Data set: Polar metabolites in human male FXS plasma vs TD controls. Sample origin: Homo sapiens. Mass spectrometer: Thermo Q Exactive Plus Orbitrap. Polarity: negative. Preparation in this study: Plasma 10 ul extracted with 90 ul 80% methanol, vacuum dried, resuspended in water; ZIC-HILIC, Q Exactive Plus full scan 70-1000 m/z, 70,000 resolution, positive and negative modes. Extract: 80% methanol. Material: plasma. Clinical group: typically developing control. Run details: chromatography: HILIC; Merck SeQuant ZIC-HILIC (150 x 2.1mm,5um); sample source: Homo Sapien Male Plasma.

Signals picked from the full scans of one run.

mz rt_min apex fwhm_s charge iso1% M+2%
97.003 6.23 8.7e4 10 - - -
315.073 6.23 8.8e4 16 1 12 -
90.008 6.25 6.7e5 27 - - -
215.032 6.25 4.1e5 17 - - -
194.939 6.25 2.8e5 46 - - -
217.029 6.25 1.6e5 16 - - -
217.072 6.25 1.2e5 24 - - -
74.992 6.25 1.2e5 17 - - -
79.029 6.25 8.5e4 6 - - -
85.028 6.27 6.1e5 37 - - -
180.033 6.27 3.0e5 27 - - -
171.040 6.27 2.6e5 11 - - -
100.984 6.27 1.0e5 78 - - -
137.986 6.27 9.0e4 27 - - -
174.022 6.27 8.3e4 6 - - -
115.050 6.27 7.3e4 17 - - -
106.980 6.30 5.4e5 56 - - -
166.017 6.30 2.3e5 90 - - -
124.006 6.30 1.3e5 68 - - -
94.992 6.30 1.2e5 19 - - -
133.991 6.30 1.2e5 74 - - -
266.090 6.30 1.0e5 15 - - -
136.998 6.30 8.5e4 13 - - -
367.105 6.30 1.6e5 11 1 12 -
283.030 6.30 1.2e5 13 - - -
167.020 6.32 4.7e5 16 - - -
160.061 6.32 2.3e5 20 - - -
94.976 6.32 1.7e5 20 - - -
94.976 6.32 1.7e5 7 - - -
162.030 6.32 1.2e5 13 - - -
166.050 6.32 9.8e4 68 - - -
199.073 6.32 8.5e4 16 - - -
197.031 6.34 1.5e5 14 - - -
169.051 6.34 1.2e5 20 - - -
138.019 6.34 9.9e4 74 - - -
320.048 6.34 8.1e4 14 - - -
280.140 6.35 7.2e4 7 - - -
131.035 6.37 8.6e5 30 - - -
361.008 6.37 1.5e5 20 - - -
126.055 6.37 9.6e4 31 - - -
192.022 6.37 8.8e4 10 - - -
269.055 6.37 8.7e4 13 - - -
195.905 6.37 7.2e4 29 - - -
187.097 6.39 2.6e5 21 - - -
143.045 6.39 2.1e5 13 - - -
116.066 6.39 1.9e5 4 - - -
320.071 6.39 1.6e5 13 - - -
233.078 6.39 1.4e5 13 - - -
154.086 6.39 1.3e5 41 - - -
147.055 6.39 8.7e4 13 - - -
98.035 6.39 7.7e4 9 - - -
300.040 6.42 1.8e5 44 - - -
158.035 6.42 1.1e5 21 - - -
89.036 6.42 9.7e4 78 - - -
99.044 6.42 9.2e4 71 - - -
116.030 6.42 8.8e4 10 - - -
115.014 6.42 8.3e4 6 - - -
170.081 6.42 8.0e4 20 - - -
213.078 6.42 7.8e4 14 - - -
217.072 6.42 7.4e4 14 - - -
291.037 6.42 7.0e4 16 - - -
128.071 6.44 1.7e5 19 - - -
135.030 6.44 1.5e5 7 - - -
292.034 6.44 7.2e4 14 - - -
290.037 6.46 7.7e5 17 - - -
121.040 6.46 5.2e5 6 - - -
117.068 6.46 1.2e5 14 - - -
151.039 6.46 1.2e5 63 - - -
313.931 6.46 1.2e5 22 - - -
312.019 6.46 9.0e4 14 - - -
255.133 6.47 1.5e5 13 1 9 -
121.087 6.49 3.0e5 14 - - -
152.995 6.49 2.9e5 14 - - -
312.899 6.49 1.4e5 21 - - -
132.065 6.49 1.4e5 17 - - -
94.991 6.49 1.0e5 11 - - -
156.951 6.49 8.4e4 16 - - -
218.068 6.49 7.7e4 14 - - -
118.003 6.49 7.7e4 10 - - -
370.869 6.51 2.6e5 30 1 24 -
175.072 6.51 1.5e5 13 - - -
289.063 6.51 1.2e5 13 - - -
103.002 6.51 9.4e4 24 - - -
235.953 6.51 7.5e4 23 - - -
286.912 6.53 3.5e5 27 - - -
209.066 6.53 1.5e5 20 - - -
288.909 6.53 1.3e5 23 - - -
136.990 6.53 1.2e5 91 - - -
140.985 6.53 8.1e4 31 - - -
126.027 6.53 7.5e4 19 - - -
152.001 6.56 8.7e5 71 - - -
310.902 6.56 8.3e5 29 - - -
122.975 6.56 5.6e5 77 - - -
293.891 6.56 2.3e5 25 1 13 -
137.986 6.56 9.7e4 11 - - -
172.964 6.56 9.4e4 7 - - -
311.902 6.58 1.6e5 33 - - -
216.033 6.58 1.4e5 14 - - -
134.972 6.58 9.1e4 24 - - -
311.004 6.59 2.9e5 15 1 22 74
234.921 6.61 3.1e5 76 - - -
172.949 6.61 9.8e4 16 - - -
207.051 6.63 8.1e4 38 - - -
309.007 6.63 5.6e5 14 1 9 -
136.051 6.65 8.6e5 6 - - -
92.024 6.65 8.6e5 6 - - -
105.045 6.65 8.5e5 7 - - -
133.051 6.65 8.4e5 6 - - -
120.056 6.65 8.3e5 7 - - -
159.067 6.65 7.6e5 6 - - -
121.040 6.65 7.2e5 21 - - -
175.062 6.65 6.3e5 6 - - -
186.078 6.65 6.1e5 13 - - -
150.066 6.65 6.0e5 13 - - -
124.050 6.65 5.6e5 6 - - -
147.067 6.65 5.4e5 7 - - -
108.019 6.65 4.9e5 13 - - -
110.035 6.65 4.7e5 6 - - -
162.066 6.65 4.5e5 7 - - -
189.077 6.65 4.5e5 13 - - -
187.062 6.65 4.1e5 7 - - -
172.062 6.65 3.8e5 7 - - -
144.056 6.65 3.8e5 13 - - -
202.073 6.65 3.6e5 7 - - -
146.035 6.65 3.5e5 7 - - -
173.046 6.65 3.5e5 13 - - -
146.071 6.65 3.5e5 6 - - -
198.078 6.65 3.5e5 13 - - -
138.022 6.65 3.4e5 16 - - -
160.051 6.65 3.3e5 13 - - -
133.040 6.65 3.2e5 6 - - -
119.024 6.65 3.1e5 11 - - -
190.073 6.65 3.1e5 6 - - -
210.078 6.65 3.0e5 6 - - -
213.089 6.65 3.0e5 11 - - -
158.046 6.65 2.8e5 4 - - -
116.024 6.65 2.7e5 11 - - -
164.046 6.65 2.6e5 6 - - -
183.067 6.65 2.5e5 6 - - -
200.093 6.65 2.2e5 7 - - -
135.030 6.65 2.2e5 6 - - -
134.071 6.65 2.2e5 6 - - -
108.055 6.65 2.2e5 6 - - -
140.071 6.65 2.2e5 105 - - -
119.060 6.65 2.0e5 6 - - -
200.057 6.65 1.9e5 6 - - -
166.061 6.65 1.9e5 13 - - -
150.030 6.65 1.9e5 7 - - -
211.073 6.65 1.9e5 6 - - -
96.055 6.65 1.9e5 6 - - -
120.019 6.65 1.9e5 6 - - -
152.046 6.65 1.8e5 13 - - -
156.056 6.65 1.8e5 7 - - -
161.082 6.65 1.8e5 11 - - -
191.057 6.65 1.6e5 7 - - -
203.093 6.65 1.5e5 7 - - -
164.082 6.65 1.5e5 6 - - -
199.073 6.65 1.5e5 6 - - -
199.062 6.65 1.5e5 6 - - -
135.067 6.65 1.4e5 13 - - -
148.062 6.65 1.4e5 16 - - -
158.035 6.65 1.4e5 6 - - -
165.077 6.65 1.4e5 13 - - -
176.046 6.65 1.4e5 13 - - -
178.061 6.65 1.3e5 13 - - -
203.057 6.65 1.2e5 7 - - -
158.071 6.65 1.2e5 7 - - -
252.100 6.65 1.2e5 4 - - -
182.046 6.65 9.7e4 6 - - -
141.066 6.65 8.6e4 6 - - -
407.902 6.65 8.5e4 80 - - -
126.019 6.65 8.5e4 17 - - -
227.068 6.65 8.0e4 11 - - -
94.949 6.65 7.5e4 21 - - -
189.041 6.65 6.9e4 7 - - -
87.007 6.68 5.7e5 77 - - -
120.065 6.68 4.6e5 40 - - -
288.022 6.68 4.0e5 11 - - -
177.077 6.68 2.9e5 13 - - -
214.073 6.68 2.3e5 7 - - -
185.082 6.68 2.3e5 14 - - -
228.089 6.68 2.2e5 6 - - -
180.059 6.68 1.7e5 9 - - -
212.094 6.68 1.6e5 13 - - -
174.066 6.68 1.5e5 6 - - -
205.072 6.68 1.5e5 23 - - -
267.066 6.68 1.2e5 50 - - -
215.092 6.68 1.1e5 16 - - -
139.039 6.68 8.2e4 14 - - -
178.072 6.68 7.6e4 37 - - -
170.081 6.70 1.2e5 24 - - -
119.072 6.72 2.3e5 14 - - -
157.086 6.72 1.1e5 24 - - -
212.023 6.72 1.0e5 13 - - -
366.053 6.72 9.9e4 24 - - -
116.059 6.72 9.2e4 9 - - -
484.880 6.72 7.6e4 44 1 41 -
133.051 6.75 6.4e5 6 - - -
151.050 6.75 2.1e5 21 - - -
213.077 6.75 1.3e5 17 - - -
